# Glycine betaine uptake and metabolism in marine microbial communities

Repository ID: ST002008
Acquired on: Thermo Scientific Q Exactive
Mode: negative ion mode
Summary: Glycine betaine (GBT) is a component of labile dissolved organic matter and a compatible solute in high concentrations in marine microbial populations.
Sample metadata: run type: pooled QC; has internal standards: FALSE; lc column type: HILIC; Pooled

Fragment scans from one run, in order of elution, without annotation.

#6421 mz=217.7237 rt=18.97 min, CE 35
strong (>30%): 50.417 65.884 66.649 74.379 90.014 90.812 123.439

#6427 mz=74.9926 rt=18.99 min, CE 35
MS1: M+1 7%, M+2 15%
strong (>30%): 74.993
weak (<5%): 59.966 72.992

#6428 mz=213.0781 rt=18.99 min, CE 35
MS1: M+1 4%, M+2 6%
strong (>30%): 64.969 149.116 213.078
medium (5-30%): 63.961 92.049 93.053 136.043 141.001 142.004 147.100

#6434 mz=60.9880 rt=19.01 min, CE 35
strong (>30%): 60.992
weak (<5%): 60.967

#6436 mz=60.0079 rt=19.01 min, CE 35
strong (>30%): 59.984 60.008

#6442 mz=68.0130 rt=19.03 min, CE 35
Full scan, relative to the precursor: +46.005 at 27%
strong (>30%): 50.002 68.013
weak (<5%): 53.825 65.997

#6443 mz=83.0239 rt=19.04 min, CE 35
strong (>30%): 83.024
weak (<5%): 57.986 65.013 68.000

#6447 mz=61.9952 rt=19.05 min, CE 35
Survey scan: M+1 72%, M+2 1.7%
strong (>30%): 61.987
medium (5-30%): 61.995

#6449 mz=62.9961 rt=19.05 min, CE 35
strong (>30%): 62.996

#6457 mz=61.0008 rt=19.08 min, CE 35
strong (>30%): 60.992

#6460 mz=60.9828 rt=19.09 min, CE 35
strong (>30%): 60.992

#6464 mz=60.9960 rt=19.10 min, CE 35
strong (>30%): 60.992

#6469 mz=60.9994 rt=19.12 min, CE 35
strong (>30%): 60.992

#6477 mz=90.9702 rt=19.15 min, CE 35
strong (>30%): 50.002 74.990 90.970
weak (<5%): 57.929 59.966 64.018 65.013 78.979

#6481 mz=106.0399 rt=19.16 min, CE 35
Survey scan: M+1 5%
strong (>30%): 106.040
medium (5-30%): 64.018 65.013
weak (<5%): 58.072 59.995 86.086

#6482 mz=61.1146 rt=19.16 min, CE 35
strong (>30%): 60.992

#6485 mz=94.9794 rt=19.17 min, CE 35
strong (>30%): 76.969 94.979
weak (<5%): 67.029 68.013

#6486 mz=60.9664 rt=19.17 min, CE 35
strong (>30%): 60.992

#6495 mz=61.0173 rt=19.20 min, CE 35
strong (>30%): 60.992

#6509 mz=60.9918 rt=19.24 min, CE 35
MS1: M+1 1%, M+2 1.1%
strong (>30%): 60.992

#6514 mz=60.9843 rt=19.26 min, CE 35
strong (>30%): 60.992

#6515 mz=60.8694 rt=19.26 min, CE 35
strong (>30%): 60.992

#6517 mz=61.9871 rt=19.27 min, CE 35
strong (>30%): 61.987
medium (5-30%): 61.995

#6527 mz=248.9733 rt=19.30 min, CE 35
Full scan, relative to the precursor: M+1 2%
strong (>30%): 248.973
weak (<5%): 217.715

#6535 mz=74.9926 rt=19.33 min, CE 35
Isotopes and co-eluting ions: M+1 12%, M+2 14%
strong (>30%): 74.993
weak (<5%): 59.966

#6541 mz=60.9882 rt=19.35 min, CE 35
strong (>30%): 60.992
weak (<5%): 60.967

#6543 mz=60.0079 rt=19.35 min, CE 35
strong (>30%): 59.984 60.008
weak (<5%): 59.959

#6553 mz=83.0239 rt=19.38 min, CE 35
strong (>30%): 83.024
weak (<5%): 59.971 65.013 76.932

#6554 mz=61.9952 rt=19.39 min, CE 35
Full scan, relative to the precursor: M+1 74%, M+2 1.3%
strong (>30%): 61.987
medium (5-30%): 61.995

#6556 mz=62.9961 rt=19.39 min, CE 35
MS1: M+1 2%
strong (>30%): 62.996
weak (<5%): 60.992

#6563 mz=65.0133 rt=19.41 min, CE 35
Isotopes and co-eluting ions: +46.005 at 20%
strong (>30%): 65.013
weak (<5%): 59.413

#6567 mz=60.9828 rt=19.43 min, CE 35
strong (>30%): 60.992

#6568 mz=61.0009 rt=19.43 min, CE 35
strong (>30%): 60.992

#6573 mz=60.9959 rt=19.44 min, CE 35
strong (>30%): 60.992

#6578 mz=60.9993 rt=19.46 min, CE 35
strong (>30%): 60.992

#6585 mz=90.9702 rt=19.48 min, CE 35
strong (>30%): 50.002 74.990 90.970
weak (<5%): 59.966 64.018

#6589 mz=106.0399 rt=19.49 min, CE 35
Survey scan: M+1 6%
strong (>30%): 106.040
medium (5-30%): 64.018 65.013
weak (<5%): 55.005 66.988 86.116

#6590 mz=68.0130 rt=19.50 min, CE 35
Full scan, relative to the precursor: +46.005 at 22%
strong (>30%): 50.002 68.013
weak (<5%): 50.563 51.925 59.262 62.397 65.997 66.496

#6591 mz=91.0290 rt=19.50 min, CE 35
strong (>30%): 50.002 74.990 91.029
medium (5-30%): 59.966 64.018
weak (<5%): 75.961

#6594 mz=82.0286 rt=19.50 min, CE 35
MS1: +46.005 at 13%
strong (>30%): 82.029
medium (5-30%): 51.078 66.009

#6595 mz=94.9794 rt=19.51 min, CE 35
strong (>30%): 76.969 94.979
weak (<5%): 68.013

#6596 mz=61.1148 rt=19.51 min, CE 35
strong (>30%): 60.992
weak (<5%): 60.966 61.016

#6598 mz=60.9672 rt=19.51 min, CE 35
strong (>30%): 60.992
weak (<5%): 61.016

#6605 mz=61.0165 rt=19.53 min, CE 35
strong (>30%): 60.992
weak (<5%): 60.967

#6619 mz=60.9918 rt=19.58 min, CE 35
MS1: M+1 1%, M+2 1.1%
strong (>30%): 60.992

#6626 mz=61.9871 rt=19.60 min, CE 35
strong (>30%): 61.987
medium (5-30%): 61.995

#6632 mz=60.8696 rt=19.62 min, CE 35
strong (>30%): 60.992

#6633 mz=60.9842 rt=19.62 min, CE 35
strong (>30%): 60.992

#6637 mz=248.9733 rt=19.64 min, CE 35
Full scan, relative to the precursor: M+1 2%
strong (>30%): 248.973
weak (<5%): 217.724

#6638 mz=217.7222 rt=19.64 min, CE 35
strong (>30%): 54.161 56.542 58.324 59.762 67.258 88.739 104.732 124.025 179.255 183.229

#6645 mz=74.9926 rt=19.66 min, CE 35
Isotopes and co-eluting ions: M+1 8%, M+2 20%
strong (>30%): 74.993
weak (<5%): 59.966

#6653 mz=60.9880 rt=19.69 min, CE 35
strong (>30%): 60.992

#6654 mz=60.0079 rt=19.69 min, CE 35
strong (>30%): 59.984 60.008

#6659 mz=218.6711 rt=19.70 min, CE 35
strong (>30%): 50.037 51.884 64.460 88.232 97.714 99.343 123.539 156.279 188.983 197.965

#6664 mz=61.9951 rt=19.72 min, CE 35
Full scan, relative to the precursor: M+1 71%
strong (>30%): 61.987
medium (5-30%): 61.995
weak (<5%): 61.961

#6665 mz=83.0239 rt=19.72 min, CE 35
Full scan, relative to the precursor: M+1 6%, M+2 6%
strong (>30%): 83.024
weak (<5%): 68.000 72.100

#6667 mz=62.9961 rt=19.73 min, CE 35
strong (>30%): 62.996
weak (<5%): 63.022

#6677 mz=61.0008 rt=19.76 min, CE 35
strong (>30%): 60.992

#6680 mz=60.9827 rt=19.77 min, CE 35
strong (>30%): 60.992

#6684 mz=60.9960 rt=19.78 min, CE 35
strong (>30%): 60.992

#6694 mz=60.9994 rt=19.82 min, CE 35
strong (>30%): 60.992

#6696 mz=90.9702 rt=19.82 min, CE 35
strong (>30%): 74.990 90.970
medium (5-30%): 50.002 59.966
weak (<5%): 64.018 65.014 76.076

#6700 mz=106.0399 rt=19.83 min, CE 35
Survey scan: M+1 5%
strong (>30%): 106.040
medium (5-30%): 64.018 65.013
weak (<5%): 79.029 98.938

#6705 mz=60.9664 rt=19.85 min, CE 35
strong (>30%): 60.992

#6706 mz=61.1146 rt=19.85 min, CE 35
strong (>30%): 60.992
weak (<5%): 60.967

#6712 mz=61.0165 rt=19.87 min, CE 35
strong (>30%): 60.992

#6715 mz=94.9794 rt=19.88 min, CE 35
strong (>30%): 76.969 94.979
weak (<5%): 68.013

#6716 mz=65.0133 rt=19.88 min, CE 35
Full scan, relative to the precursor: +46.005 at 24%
strong (>30%): 65.013
weak (<5%): 51.944 56.986

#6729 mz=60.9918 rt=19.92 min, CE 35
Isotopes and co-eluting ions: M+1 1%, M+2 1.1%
strong (>30%): 60.992
weak (<5%): 60.967

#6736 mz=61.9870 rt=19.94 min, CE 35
strong (>30%): 61.987
medium (5-30%): 61.995

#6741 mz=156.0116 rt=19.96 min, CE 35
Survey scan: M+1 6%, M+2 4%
strong (>30%): 92.049 156.012
medium (5-30%): 79.980
weak (<5%): 78.972 93.033

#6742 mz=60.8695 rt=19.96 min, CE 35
strong (>30%): 60.992

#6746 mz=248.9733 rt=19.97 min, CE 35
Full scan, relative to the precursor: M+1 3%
strong (>30%): 248.973
weak (<5%): 217.716

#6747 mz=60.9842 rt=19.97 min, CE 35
strong (>30%): 60.992

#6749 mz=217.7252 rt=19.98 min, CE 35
strong (>30%): 53.236 54.468 59.294 62.011 71.091 74.231 89.318 114.233 125.089 188.702

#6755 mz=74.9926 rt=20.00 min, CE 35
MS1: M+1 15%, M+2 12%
strong (>30%): 74.993
weak (<5%): 53.063 59.966

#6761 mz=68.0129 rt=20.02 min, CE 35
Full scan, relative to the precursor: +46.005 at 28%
strong (>30%): 50.002 68.013
weak (<5%): 51.386 52.896 53.952 65.997

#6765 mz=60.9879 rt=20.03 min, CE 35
strong (>30%): 60.992

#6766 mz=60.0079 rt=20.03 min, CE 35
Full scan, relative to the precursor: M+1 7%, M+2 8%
strong (>30%): 59.984 60.008

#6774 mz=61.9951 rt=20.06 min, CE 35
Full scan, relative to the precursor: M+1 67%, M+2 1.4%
strong (>30%): 61.987
medium (5-30%): 61.995

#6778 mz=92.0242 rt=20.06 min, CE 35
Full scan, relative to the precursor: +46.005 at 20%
strong (>30%): 65.013 92.024
medium (5-30%): 50.002
weak (<5%): 64.005 72.095

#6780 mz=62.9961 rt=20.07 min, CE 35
strong (>30%): 62.996
weak (<5%): 62.970 63.022

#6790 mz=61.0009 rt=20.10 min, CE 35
strong (>30%): 60.992

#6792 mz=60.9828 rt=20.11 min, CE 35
strong (>30%): 60.992

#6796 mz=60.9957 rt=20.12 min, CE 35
strong (>30%): 60.992

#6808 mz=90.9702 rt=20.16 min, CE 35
strong (>30%): 50.002 74.990 90.970
medium (5-30%): 59.966 64.018
weak (<5%): 65.013

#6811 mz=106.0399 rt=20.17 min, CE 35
strong (>30%): 106.040
medium (5-30%): 64.018 65.013
weak (<5%): 79.029

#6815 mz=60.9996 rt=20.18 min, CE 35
strong (>30%): 60.992

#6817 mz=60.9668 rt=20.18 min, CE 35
strong (>30%): 60.992

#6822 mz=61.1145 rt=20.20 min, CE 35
strong (>30%): 60.992

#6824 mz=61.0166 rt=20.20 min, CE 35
strong (>30%): 60.992

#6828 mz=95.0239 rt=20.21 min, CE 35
strong (>30%): 76.969
medium (5-30%): 95.024
weak (<5%): 50.002 58.971 68.013

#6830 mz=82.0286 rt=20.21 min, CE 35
strong (>30%): 82.029
medium (5-30%): 64.018 65.997 66.008

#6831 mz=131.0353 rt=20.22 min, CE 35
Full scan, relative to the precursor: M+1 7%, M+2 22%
strong (>30%): 89.013 131.035
medium (5-30%): 65.013
weak (<5%): 59.000 68.932 74.067 89.998 104.871

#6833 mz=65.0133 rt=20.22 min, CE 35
strong (>30%): 65.013
medium (5-30%): 64.005

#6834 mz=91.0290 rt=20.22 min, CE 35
strong (>30%): 50.002 74.990 91.029
medium (5-30%): 59.966 64.018
weak (<5%): 67.971

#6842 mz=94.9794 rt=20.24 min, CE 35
strong (>30%): 76.969 94.979
weak (<5%): 67.029 68.013

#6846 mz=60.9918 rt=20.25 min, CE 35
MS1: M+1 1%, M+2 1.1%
strong (>30%): 60.992

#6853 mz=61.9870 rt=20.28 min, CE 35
strong (>30%): 61.987
medium (5-30%): 61.995
weak (<5%): 61.962

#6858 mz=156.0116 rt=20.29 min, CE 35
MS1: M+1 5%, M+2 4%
strong (>30%): 92.049 156.012
medium (5-30%): 79.980
weak (<5%): 78.972 93.033
